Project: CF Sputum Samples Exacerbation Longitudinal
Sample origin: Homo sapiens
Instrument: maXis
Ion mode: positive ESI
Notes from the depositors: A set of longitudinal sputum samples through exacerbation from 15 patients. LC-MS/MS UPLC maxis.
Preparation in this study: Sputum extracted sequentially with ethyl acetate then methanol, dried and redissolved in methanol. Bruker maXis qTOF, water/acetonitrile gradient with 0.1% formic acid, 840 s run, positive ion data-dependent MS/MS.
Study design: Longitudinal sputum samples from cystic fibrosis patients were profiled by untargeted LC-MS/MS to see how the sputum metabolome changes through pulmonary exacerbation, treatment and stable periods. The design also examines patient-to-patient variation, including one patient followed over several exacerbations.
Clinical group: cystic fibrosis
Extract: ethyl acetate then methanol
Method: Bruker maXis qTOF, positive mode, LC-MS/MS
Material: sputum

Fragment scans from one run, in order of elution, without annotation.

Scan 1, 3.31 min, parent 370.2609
mz | INTENSITY [%]
354.893 | 100
120.081 | 89
129.103 | 89
132.103 | 68
127.088 | 65
136.079 | 63
183.143 | 61
201.121 | 61
294.182 | 57
130.068 | 52
341.245 | 49
310.192 | 48
270.111 | 44
264.140 | 43
110.075 | 42
283.175 | 42
211.157 | 42
277.120 | 42
303.100 | 42
340.153 | 39
208.087 | 38
348.653 | 38
238.096 | 38
209.134 | 36
273.751 | 36
358.663 | 36
156.107 | 36
170.062 | 36
313.069 | 36
321.677 | 36
167.092 | 35
340.675 | 35
287.088 | 35

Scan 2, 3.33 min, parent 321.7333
mz | INTENSITY [%]
143.119 | 100
147.113 | 97
120.081 | 61
227.179 | 51
246.185 | 51
225.101 | 49
208.073 | 43
121.083 | 35
298.915 | 33
199.182 | 32
166.094 | 30
233.944 | 30
286.099 | 30
201.128 | 29
102.055 | 28
221.100 | 28
229.804 | 27
132.102 | 26
173.054 | 25
310.918 | 25
157.133 | 25
290.900 | 25
126.068 | 24
107.049 | 24
184.141 | 23
205.060 | 23
264.027 | 23
213.089 | 23
244.086 | 23
255.056 | 23
263.119 | 23
288.070 | 23
300.127 | 23

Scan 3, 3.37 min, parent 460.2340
mz | INTENSITY [%]
130.065 | 100
233.116 | 94
136.077 | 83
118.087 | 77
229.119 | 74
187.109 | 69
200.141 | 63
229.158 | 60
187.146 | 54
201.125 | 53
173.134 | 48
159.092 | 47
414.236 | 45
198.073 | 42
129.102 | 39
120.084 | 36
401.176 | 36
228.132 | 36
132.104 | 35
215.106 | 33
444.291 | 33
228.136 | 33
330.173 | 33
341.214 | 31
344.179 | 31
230.160 | 30
396.237 | 30
215.142 | 29
449.200 | 29
243.135 | 28
231.172 | 28
110.070 | 27
242.193 | 27
268.165 | 27
185.167 | 26
390.189 | 26

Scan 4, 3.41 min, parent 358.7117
mz | INTENSITY [%]
120.083 | 100
173.129 | 98
237.136 | 56
155.091 | 34
284.127 | 33
209.107 | 31
312.881 | 30
156.083 | 30
121.084 | 28
187.112 | 27
299.903 | 27
245.184 | 25
284.880 | 23
132.079 | 23
302.130 | 21
310.107 | 21
127.086 | 21
221.131 | 21
317.124 | 21
259.115 | 20
266.084 | 20
299.235 | 20
128.109 | 20
201.125 | 19
235.107 | 19
213.132 | 19
269.925 | 19
272.130 | 19
290.124 | 19
240.127 | 18
197.136 | 18
250.116 | 18
115.088 | 18
263.138 | 18
272.153 | 18
340.238 | 18

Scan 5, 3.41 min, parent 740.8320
mz | INTENSITY [%]
290.172 | 100
731.825 | 93
189.124 | 91
229.161 | 80
189.090 | 78
738.374 | 70
525.322 | 67
654.354 | 65
575.139 | 61
246.153 | 59
314.116 | 59
657.009 | 58
634.038 | 57
413.243 | 56
489.244 | 56
654.318 | 56
675.279 | 56
740.829 | 56
589.222 | 54
579.212 | 53
738.802 | 53
561.956 | 53
470.706 | 51
599.771 | 51
643.702 | 50
391.218 | 50
432.201 | 50
571.679 | 50
582.282 | 50
670.308 | 50
281.122 | 49
403.708 | 49
556.229 | 49
567.279 | 49
195.113 | 47
534.233 | 47

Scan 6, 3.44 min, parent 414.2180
mz | INTENSITY [%]
301.145 | 100
185.129 | 96
129.102 | 80
231.172 | 68
136.075 | 59
370.883 | 44
203.141 | 42
213.161 | 42
390.219 | 39
157.137 | 37
229.151 | 35
362.033 | 34
367.079 | 33
375.656 | 32
300.103 | 31
213.095 | 31
271.127 | 31
401.181 | 31
361.181 | 30
302.143 | 30
337.106 | 30
361.673 | 30
371.232 | 30
183.148 | 29
372.241 | 29
404.060 | 29
235.115 | 29
270.053 | 29
375.157 | 29
382.902 | 29
398.169 | 29
342.993 | 28
354.683 | 28
349.105 | 28
362.677 | 28
406.175 | 28

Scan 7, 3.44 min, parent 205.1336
mz | INTENSITY [%]
138.965 | 100
151.007 | 65
154.994 | 55
174.965 | 54
182.935 | 53
105.070 | 51
120.953 | 49
147.929 | 49
175.070 | 49
126.041 | 48
164.982 | 47
105.944 | 44
156.973 | 44
166.959 | 44
174.983 | 44
118.070 | 42
97.990 | 41
120.977 | 39
181.002 | 39
158.004 | 38
184.973 | 38
140.959 | 31
158.924 | 30
136.959 | 28
138.989 | 18

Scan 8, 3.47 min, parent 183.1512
mz | INTENSITY [%]
124.978 | 100
133.983 | 84
134.944 | 72
116.972 | 65
115.973 | 47
141.965 | 47
142.989 | 46
101.950 | 44
116.938 | 44
105.998 | 42
125.977 | 42
177.014 | 42
100.931 | 39
109.079 | 39
138.953 | 39
166.948 | 39
98.960 | 37
121.942 | 37
172.967 | 37
176.871 | 37
174.976 | 34
115.055 | 33
136.934 | 33
169.942 | 33
113.963 | 32
150.955 | 32
153.107 | 32
122.953 | 31
140.955 | 30
141.949 | 30
158.973 | 27
145.965 | 24
97.996 | 23
128.940 | 23
142.065 | 23
169.890 | 23

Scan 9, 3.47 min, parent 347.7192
mz | INTENSITY [%]
251.152 | 100
223.158 | 92
110.074 | 77
252.150 | 52
132.104 | 50
120.082 | 49
136.076 | 43
176.111 | 38
201.124 | 31
321.199 | 27
291.114 | 24
313.020 | 23
133.058 | 23
195.104 | 23
233.141 | 22
112.086 | 22
249.075 | 22
249.166 | 22
284.880 | 22
300.089 | 22
238.083 | 21
268.756 | 21
157.135 | 20
159.092 | 20
173.127 | 20
215.142 | 20
242.115 | 20
159.120 | 20
289.135 | 20
304.195 | 20
197.108 | 20
222.101 | 20
340.252 | 20
223.119 | 19
317.106 | 19

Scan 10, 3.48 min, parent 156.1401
mz | INTENSITY [%]
142.984 | 100
138.954 | 85
116.931 | 72
116.965 | 56
133.984 | 53
118.921 | 50
115.968 | 48
124.976 | 45
97.988 | 44
125.974 | 42
146.967 | 40
106.965 | 35
152.950 | 31
88.989 | 27
134.952 | 26
116.987 | 24
115.988 | 9

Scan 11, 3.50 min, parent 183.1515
mz | INTENSITY [%]
124.975 | 100
130.069 | 90
133.979 | 85
116.931 | 61
140.960 | 59
120.965 | 49
117.931 | 43
127.026 | 43
66.018 | 42
138.953 | 41
134.941 | 40
170.976 | 40
154.970 | 39
106.961 | 38
142.987 | 37
153.953 | 37
90.948 | 37
134.978 | 37
176.979 | 37
181.077 | 37
115.969 | 36
103.066 | 35
131.073 | 35
126.970 | 34
111.981 | 32
132.905 | 30
156.968 | 30
158.969 | 29
97.966 | 28
138.974 | 28
151.952 | 27
174.970 | 26
135.944 | 21
113.963 | 19
88.955 | 18
128.985 | 12

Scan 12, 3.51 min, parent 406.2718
mz | INTENSITY [%]
120.083 | 100
351.702 | 74
266.167 | 74
229.159 | 73
110.070 | 54
129.105 | 54
352.213 | 51
187.113 | 49
230.156 | 47
379.246 | 45
159.094 | 45
338.207 | 44
145.099 | 43
302.183 | 43
226.123 | 39
301.162 | 39
326.174 | 38
357.168 | 38
136.073 | 38
197.132 | 38
398.658 | 38
369.259 | 38
183.156 | 37
353.215 | 37
132.079 | 37
404.692 | 36
227.179 | 36
284.151 | 36
292.689 | 36
365.875 | 34
264.104 | 34
297.087 | 34
159.118 | 33
372.244 | 33
271.180 | 33
293.159 | 33

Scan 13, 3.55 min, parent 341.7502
mz | INTENSITY [%]
229.158 | 100
120.082 | 82
130.066 | 77
200.146 | 61
129.103 | 59
291.141 | 52
240.938 | 51
294.076 | 51
214.104 | 50
320.910 | 49
253.875 | 48
178.067 | 48
248.868 | 47
267.121 | 47
330.203 | 47
176.064 | 46
198.129 | 46
183.151 | 45
285.102 | 45
298.145 | 45
336.022 | 45
115.090 | 43
207.109 | 43
247.097 | 43
332.130 | 43
295.202 | 43
306.226 | 43
319.959 | 42
213.086 | 41
285.176 | 40
110.073 | 40
147.126 | 40
159.090 | 40
321.163 | 40

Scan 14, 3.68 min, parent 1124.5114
mz | INTENSITY [%]
791.466 | 100
856.627 | 92
1064.467 | 78
579.346 | 72
985.313 | 72
203.048 | 71
1083.682 | 71
205.132 | 70
602.353 | 70
835.941 | 66
981.649 | 66
687.268 | 65
361.117 | 63
676.407 | 63
1037.717 | 61
1078.636 | 60
1121.593 | 58
842.323 | 57
1009.485 | 57
449.251 | 54
588.324 | 54
822.440 | 54
1038.583 | 54
850.464 | 53
867.337 | 53
889.515 | 52
974.050 | 52
616.423 | 51
656.269 | 51
1031.891 | 51
443.046 | 49
1019.386 | 49
819.435 | 48
1122.600 | 47
800.348 | 46
1013.935 | 46

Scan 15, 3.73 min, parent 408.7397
mz | INTENSITY [%]
120.082 | 100
368.234 | 91
402.219 | 84
118.088 | 68
325.224 | 68
263.141 | 65
217.140 | 65
183.153 | 60
229.164 | 57
322.820 | 57
269.102 | 55
211.151 | 53
273.100 | 52
284.158 | 50
391.155 | 48
280.100 | 48
132.107 | 47
262.138 | 46
239.125 | 45
333.088 | 45
344.868 | 45
387.225 | 45
258.121 | 44
305.085 | 44
325.271 | 44
142.098 | 43
213.118 | 43
301.674 | 43
358.213 | 43
370.893 | 43
110.066 | 43
249.147 | 43
255.149 | 43
295.149 | 43
319.667 | 43
319.183 | 42

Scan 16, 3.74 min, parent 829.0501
mz | INTENSITY [%]
825.967 | 100
827.505 | 81
415.234 | 70
827.450 | 66
826.956 | 48
641.358 | 45
669.891 | 43
704.788 | 39
783.307 | 39
827.394 | 39
623.273 | 39
503.133 | 38
382.793 | 37
368.166 | 36
616.359 | 36
826.892 | 36
658.852 | 35
306.083 | 33
465.247 | 33
589.227 | 33
590.774 | 33
806.531 | 33
820.272 | 33
155.046 | 32
244.137 | 32
583.685 | 32
148.055 | 32
750.102 | 31
826.435 | 31
584.377 | 31
758.361 | 31
816.316 | 31
282.212 | 30
300.196 | 30
780.369 | 30
817.391 | 30

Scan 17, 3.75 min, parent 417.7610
mz | INTENSITY [%]
173.130 | 100
223.108 | 58
129.105 | 45
120.081 | 42
319.155 | 33
132.100 | 33
258.161 | 30
341.219 | 30
121.088 | 25
291.148 | 24
328.881 | 23
351.664 | 21
185.147 | 21
180.104 | 20
293.097 | 20
405.165 | 20
243.109 | 20
297.760 | 20
144.067 | 19
189.099 | 19
272.183 | 19
283.169 | 19
357.201 | 19
389.688 | 19
147.124 | 19
210.127 | 19
307.083 | 19
319.130 | 19
367.156 | 19
247.113 | 18
380.693 | 18
157.135 | 18
177.104 | 18
201.129 | 18
322.116 | 18
331.140 | 18

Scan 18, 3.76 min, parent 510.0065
mz | INTENSITY [%]
279.173 | 100
268.169 | 90
120.083 | 82
245.188 | 58
188.072 | 56
318.179 | 55
353.258 | 55
132.102 | 52
418.167 | 51
381.260 | 48
362.135 | 47
484.905 | 47
504.732 | 46
263.146 | 44
454.696 | 44
201.131 | 44
487.911 | 44
452.234 | 43
157.138 | 43
366.161 | 43
244.131 | 42
314.213 | 42
407.106 | 42
355.125 | 42
489.751 | 42
502.704 | 42
227.151 | 41
409.205 | 40
423.806 | 40
354.225 | 40
399.656 | 40
432.366 | 40
293.196 | 39
136.081 | 39
159.091 | 39
404.108 | 39

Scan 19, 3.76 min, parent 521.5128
mz | INTENSITY [%]
507.508 | 100
215.141 | 79
132.103 | 73
395.484 | 62
245.185 | 50
129.102 | 50
235.119 | 50
279.172 | 49
120.082 | 41
277.126 | 41
243.135 | 39
263.141 | 38
291.141 | 38
498.496 | 38
229.151 | 37
451.488 | 37
480.492 | 37
166.088 | 35
356.212 | 32
217.137 | 31
439.672 | 31
426.740 | 29
435.334 | 28
441.221 | 28
355.395 | 28
506.312 | 27
199.117 | 26
408.246 | 26
281.150 | 26
370.071 | 26
378.142 | 26
499.001 | 25
368.877 | 25
199.184 | 25
225.128 | 25
250.112 | 25

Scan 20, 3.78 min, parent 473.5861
mz | INTENSITY [%]
187.145 | 100
416.666 | 81
417.163 | 47
166.089 | 40
162.094 | 37
464.696 | 37
471.728 | 34
408.152 | 30
132.100 | 29
465.157 | 29
421.171 | 28
215.143 | 27
173.131 | 25
188.152 | 24
429.173 | 23
351.194 | 23
378.203 | 23
377.166 | 22
333.808 | 22
336.916 | 22
415.169 | 22
180.093 | 21
182.094 | 20
120.083 | 20
469.256 | 20
223.110 | 20
372.705 | 20
400.177 | 20
363.675 | 19
398.169 | 19
456.174 | 19
110.073 | 19
376.843 | 19
395.168 | 19
419.209 | 19
230.088 | 19

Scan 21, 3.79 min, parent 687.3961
mz | INTENSITY [%]
187.146 | 100
227.178 | 86
251.104 | 75
229.135 | 67
136.077 | 66
286.184 | 65
215.137 | 60
358.158 | 57
528.285 | 56
242.151 | 54
314.171 | 54
279.132 | 54
423.191 | 53
541.339 | 52
279.099 | 51
316.175 | 51
341.221 | 51
408.148 | 51
436.221 | 51
453.255 | 50
633.848 | 50
299.173 | 49
216.138 | 48
339.189 | 46
493.230 | 46
515.208 | 46
385.918 | 45
627.351 | 45
525.477 | 44
679.023 | 44
379.677 | 43
409.145 | 43
561.239 | 43
259.211 | 42
261.147 | 42
364.681 | 42

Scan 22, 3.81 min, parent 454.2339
mz | INTENSITY [%]
229.156 | 100
230.079 | 80
166.085 | 62
132.104 | 55
157.135 | 53
159.097 | 53
213.167 | 51
413.269 | 50
412.901 | 45
381.766 | 41
391.376 | 41
450.851 | 39
441.167 | 39
297.911 | 38
382.809 | 37
263.143 | 36
326.172 | 36
154.059 | 36
253.114 | 36
289.954 | 35
322.178 | 35
354.109 | 35
366.241 | 35
381.898 | 35
384.680 | 35
406.689 | 35
414.301 | 35
417.870 | 35
170.061 | 35
370.208 | 35
387.711 | 35
444.207 | 35
97.050 | 34
278.108 | 34
404.180 | 34
422.672 | 34

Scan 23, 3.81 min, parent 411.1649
mz | INTENSITY [%]
301.141 | 100
159.091 | 88
402.651 | 61
388.894 | 57
370.882 | 55
391.682 | 49
132.110 | 45
187.142 | 44
411.160 | 44
341.242 | 43
352.874 | 40
349.135 | 38
359.972 | 38
264.138 | 38
392.177 | 38
205.099 | 38
407.092 | 37
291.223 | 36
213.083 | 34
353.192 | 33
104.060 | 32
331.930 | 32
170.060 | 32
362.165 | 32
327.734 | 31
353.436 | 31
103.058 | 30
223.155 | 30
371.980 | 30
387.127 | 30
387.668 | 30
390.663 | 30
241.087 | 30
326.787 | 29
329.148 | 29
352.079 | 29

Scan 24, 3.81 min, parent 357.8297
mz | INTENSITY [%]
136.077 | 100
120.083 | 42
294.868 | 30
251.090 | 29
254.875 | 29
148.059 | 29
283.143 | 28
282.336 | 27
328.094 | 27
115.075 | 26
232.093 | 26
318.881 | 25
336.127 | 25
277.104 | 25
217.997 | 24
299.903 | 24
185.168 | 24
261.948 | 24
282.145 | 24
305.899 | 24
321.124 | 24
289.091 | 23
302.878 | 23
346.237 | 23
185.055 | 23
300.151 | 23
315.119 | 23
295.891 | 22
332.119 | 22
139.021 | 22
268.198 | 22
272.889 | 22
213.089 | 22

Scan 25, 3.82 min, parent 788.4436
mz | INTENSITY [%]
528.305 | 100
356.223 | 77
415.224 | 73
374.232 | 58
544.266 | 48
612.964 | 43
788.440 | 43
697.905 | 42
773.839 | 42
567.765 | 40
607.836 | 39
557.307 | 38
393.197 | 37
786.569 | 36
246.116 | 35
499.652 | 35
579.763 | 35
330.199 | 34
227.175 | 33
402.254 | 33
500.321 | 33
427.295 | 33
564.284 | 33
583.810 | 33
279.148 | 32
429.178 | 32
326.172 | 31
375.168 | 31
657.346 | 31
216.135 | 31
332.166 | 31
477.674 | 31
496.215 | 31
557.225 | 31
262.087 | 30
286.151 | 30

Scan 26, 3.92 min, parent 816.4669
mz | INTENSITY [%]
816.468 | 100
300.175 | 59
297.159 | 59
616.359 | 58
456.230 | 55
568.357 | 49
651.740 | 47
219.145 | 46
442.154 | 42
501.236 | 42
227.173 | 38
809.875 | 38
216.144 | 36
527.320 | 36
537.691 | 36
409.185 | 35
505.153 | 35
404.280 | 35
551.648 | 35
689.351 | 34
370.162 | 34
528.739 | 34
542.325 | 34
272.180 | 33
515.285 | 33
242.148 | 32
258.113 | 32
524.788 | 32
584.348 | 32
214.130 | 31
298.165 | 31
410.252 | 31
455.226 | 31
796.446 | 31
243.149 | 31
315.170 | 31

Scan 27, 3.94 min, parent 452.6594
mz | INTENSITY [%]
120.082 | 100
379.128 | 58
413.270 | 46
201.125 | 34
166.087 | 30
356.112 | 29
370.884 | 27
428.205 | 26
421.854 | 25
368.709 | 24
385.217 | 23
410.353 | 23
331.988 | 23
362.154 | 22
391.246 | 21
265.062 | 20
273.050 | 20
431.080 | 20
416.852 | 20
140.004 | 20
422.700 | 19
359.862 | 19
381.832 | 19
143.115 | 19
170.061 | 19
219.136 | 19
357.111 | 19
397.213 | 19
430.655 | 19
187.112 | 18
330.120 | 18
444.211 | 18
98.985 | 18
341.767 | 18
133.033 | 18
207.119 | 18

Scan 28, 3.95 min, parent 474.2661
mz | INTENSITY [%]
413.271 | 100
414.271 | 80
368.854 | 75
353.818 | 66
359.145 | 66
292.203 | 63
418.448 | 62
328.123 | 61
358.791 | 61
418.171 | 61
424.679 | 59
398.654 | 58
269.141 | 57
298.949 | 57
358.866 | 57
297.128 | 56
448.711 | 56
406.175 | 55
119.054 | 54
269.167 | 54
354.132 | 54
408.810 | 54
425.701 | 54
443.142 | 54
444.220 | 54
331.684 | 52
159.081 | 52
265.160 | 52
452.869 | 52
359.176 | 51
102.054 | 50
157.133 | 50
415.209 | 49
435.679 | 48
385.148 | 48
466.759 | 48

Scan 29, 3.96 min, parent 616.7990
mz | INTENSITY [%]
199.183 | 100
263.140 | 42
227.180 | 41
120.082 | 36
553.150 | 32
166.088 | 28
578.566 | 28
607.600 | 26
342.205 | 25
543.745 | 24
361.976 | 23
447.729 | 22
502.236 | 22
613.762 | 22
309.197 | 22
500.102 | 22
592.309 | 22
313.159 | 21
208.955 | 21
560.716 | 21
498.314 | 20
508.760 | 20
183.116 | 20
190.133 | 20
393.213 | 20
117.069 | 20
167.086 | 20
514.156 | 20
557.601 | 20
607.802 | 20
474.700 | 19
568.282 | 19
185.163 | 19
515.778 | 19
473.227 | 19
300.155 | 18

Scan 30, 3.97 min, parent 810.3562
mz | INTENSITY [%]
810.353 | 100
522.320 | 27
525.308 | 27
604.283 | 26
630.830 | 26
325.975 | 26
139.050 | 25
353.185 | 24
521.738 | 24
540.233 | 24
548.913 | 23
679.438 | 23
685.104 | 23
653.133 | 22
230.160 | 22
687.633 | 22
786.926 | 22
141.021 | 21
249.132 | 21
263.148 | 21
574.113 | 21
491.262 | 21
386.223 | 21
564.327 | 21
645.273 | 21
219.115 | 20
490.843 | 20
621.205 | 20
344.195 | 20
383.182 | 20
406.155 | 20
547.207 | 20
159.095 | 19
444.253 | 19
541.867 | 19
751.324 | 19

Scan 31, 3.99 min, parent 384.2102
mz | INTENSITY [%]
159.093 | 100
170.061 | 91
355.165 | 44
132.081 | 43
375.698 | 34
120.083 | 32
272.179 | 31
130.066 | 25
255.153 | 25
303.689 | 24
263.074 | 22
275.086 | 22
304.876 | 21
139.122 | 20
340.238 | 20
296.148 | 20
227.151 | 20
219.142 | 19
289.169 | 19
329.032 | 19
376.210 | 19
381.167 | 19
266.110 | 19
289.108 | 19
305.843 | 19
308.008 | 19
321.866 | 18
268.792 | 18
282.132 | 18
269.086 | 18
290.158 | 18
373.170 | 18
133.081 | 18
171.111 | 18
194.943 | 18
299.166 | 17

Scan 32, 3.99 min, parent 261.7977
mz | INTENSITY [%]
236.948 | 100
132.083 | 82
130.065 | 80
254.961 | 33
204.073 | 33
237.948 | 33
200.926 | 32
218.937 | 32
184.938 | 27
226.928 | 27
132.107 | 26
244.935 | 26
128.987 | 24
131.069 | 24
117.073 | 23
159.092 | 23
136.943 | 23
133.977 | 22
232.096 | 22
258.913 | 22
166.067 | 22
200.946 | 22
220.077 | 22
223.096 | 22
200.042 | 21
208.914 | 21
242.089 | 21
124.976 | 21
180.072 | 21
256.893 | 21
97.991 | 20
144.080 | 20
117.056 | 20
173.062 | 20
201.070 | 19
204.915 | 19

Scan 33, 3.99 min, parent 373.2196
mz | INTENSITY [%]
272.179 | 100
159.092 | 77
354.887 | 41
132.103 | 35
187.089 | 32
120.977 | 32
300.173 | 29
357.194 | 29
133.111 | 29
238.148 | 28
198.957 | 28
227.158 | 26
356.887 | 23
322.902 | 21
160.100 | 21
157.135 | 21
319.201 | 20
355.890 | 20
328.001 | 20
277.127 | 20
273.180 | 20
331.912 | 19
328.985 | 19
325.159 | 19
366.679 | 19
368.682 | 19
266.078 | 19
274.137 | 19
338.906 | 19
132.080 | 18
201.118 | 18
308.089 | 18
156.082 | 18
312.170 | 18
120.083 | 17
353.047 | 17

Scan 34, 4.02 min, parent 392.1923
mz | INTENSITY [%]
149.024 | 100
215.954 | 51
294.897 | 29
324.715 | 27
390.227 | 26
309.876 | 26
331.143 | 24
285.922 | 23
335.653 | 23
255.102 | 23
291.356 | 23
363.287 | 23
141.144 | 22
270.102 | 22
333.789 | 22
335.155 | 22
261.102 | 22
299.855 | 22
130.066 | 21
301.118 | 21
323.046 | 21
377.191 | 21
136.083 | 21
212.108 | 21
212.946 | 21
197.936 | 21
318.115 | 21
388.852 | 21
295.917 | 20
320.910 | 20
347.905 | 20
143.120 | 20
214.911 | 20
225.026 | 20
229.114 | 20
284.081 | 20

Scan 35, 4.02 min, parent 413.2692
mz | INTENSITY [%]
352.876 | 100
370.890 | 47
274.897 | 46
152.072 | 34
383.202 | 33
245.142 | 33
255.880 | 33
317.848 | 32
129.108 | 30
304.887 | 29
368.671 | 29
334.874 | 28
238.161 | 28
258.113 | 28
255.113 | 27
332.870 | 27
343.199 | 27
120.082 | 27
250.106 | 27
322.684 | 27
248.249 | 27
311.111 | 27
349.194 | 27
406.741 | 27
298.117 | 26
369.891 | 26
217.087 | 26
257.886 | 26
307.171 | 26
324.675 | 26
388.703 | 26
236.927 | 25
249.128 | 25
330.887 | 25
408.175 | 25
125.022 | 25

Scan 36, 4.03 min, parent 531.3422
mz | INTENSITY [%]
187.146 | 100
216.144 | 35
428.292 | 30
498.498 | 30
129.106 | 27
186.139 | 25
452.513 | 24
478.941 | 24
488.817 | 24
477.240 | 24
406.982 | 23
415.238 | 23
506.829 | 23
445.832 | 22
215.141 | 22
454.836 | 22
451.496 | 21
529.124 | 21
404.989 | 21
228.184 | 21
288.131 | 20
421.833 | 20
482.725 | 20
497.318 | 20
157.099 | 20
397.288 | 20
434.492 | 20
110.073 | 19
155.002 | 19
422.152 | 19
112.091 | 19
380.651 | 19
448.863 | 19
455.740 | 19
511.025 | 19
302.173 | 19

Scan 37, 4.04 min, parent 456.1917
mz | INTENSITY [%]
456.188 | 100
177.114 | 63
173.126 | 53
342.249 | 50
406.885 | 47
328.145 | 46
412.493 | 45
166.098 | 45
269.128 | 44
399.377 | 44
413.266 | 44
102.066 | 43
397.655 | 43
454.017 | 42
374.671 | 41
438.763 | 41
372.886 | 40
378.162 | 40
415.846 | 40
339.156 | 39
124.036 | 39
327.889 | 39
129.098 | 38
380.123 | 38
188.036 | 37
197.129 | 37
393.126 | 37
406.651 | 37
129.117 | 36
409.837 | 36
409.205 | 35
365.095 | 34
366.679 | 34
407.662 | 34
133.111 | 34
217.082 | 33

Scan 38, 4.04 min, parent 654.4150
mz | INTENSITY [%]
342.203 | 100
341.219 | 93
228.135 | 69
440.288 | 47
441.293 | 45
313.221 | 44
562.230 | 39
200.137 | 37
538.310 | 36
413.285 | 35
395.814 | 35
492.229 | 33
219.118 | 33
343.219 | 33
471.483 | 33
326.167 | 32
387.213 | 32
519.368 | 32
495.165 | 31
624.836 | 31
651.399 | 31
314.221 | 30
624.593 | 30
201.122 | 30
491.224 | 30
229.129 | 29
296.201 | 29
120.083 | 29
511.753 | 29
599.835 | 29
182.083 | 28
370.879 | 28
410.176 | 28
445.206 | 28
535.221 | 28
332.152 | 27

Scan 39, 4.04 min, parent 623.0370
mz | INTENSITY [%]
623.039 | 100
540.012 | 60
477.991 | 20
136.075 | 18
133.077 | 15
351.985 | 13
413.257 | 13
434.741 | 13
362.184 | 13
472.673 | 12
507.719 | 12
562.735 | 12
397.201 | 12
448.462 | 12
226.126 | 12
459.871 | 11
283.176 | 11
368.881 | 11
621.260 | 11
227.067 | 11
335.198 | 11
384.216 | 11
440.758 | 11
465.101 | 11
563.240 | 11
143.118 | 11
258.129 | 11
399.859 | 11
103.058 | 11
315.079 | 11
134.998 | 10
435.426 | 10
474.270 | 10
235.117 | 10
436.323 | 10
495.240 | 10

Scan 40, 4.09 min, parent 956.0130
mz | INTENSITY [%]
583.298 | 100
526.276 | 84
768.661 | 76
818.222 | 74
648.365 | 73
446.858 | 71
845.179 | 69
654.316 | 68
458.257 | 64
264.175 | 63
335.129 | 62
583.795 | 61
615.331 | 61
233.128 | 60
930.948 | 59
438.246 | 58
629.426 | 58
751.365 | 54
572.317 | 53
841.324 | 53
459.248 | 52
905.433 | 51
846.614 | 50
857.384 | 50
869.067 | 50
954.479 | 50
480.222 | 49
584.320 | 49
614.364 | 48
830.088 | 48
910.351 | 48
337.258 | 47
732.385 | 44
730.397 | 43
116.070 | 42
559.341 | 42
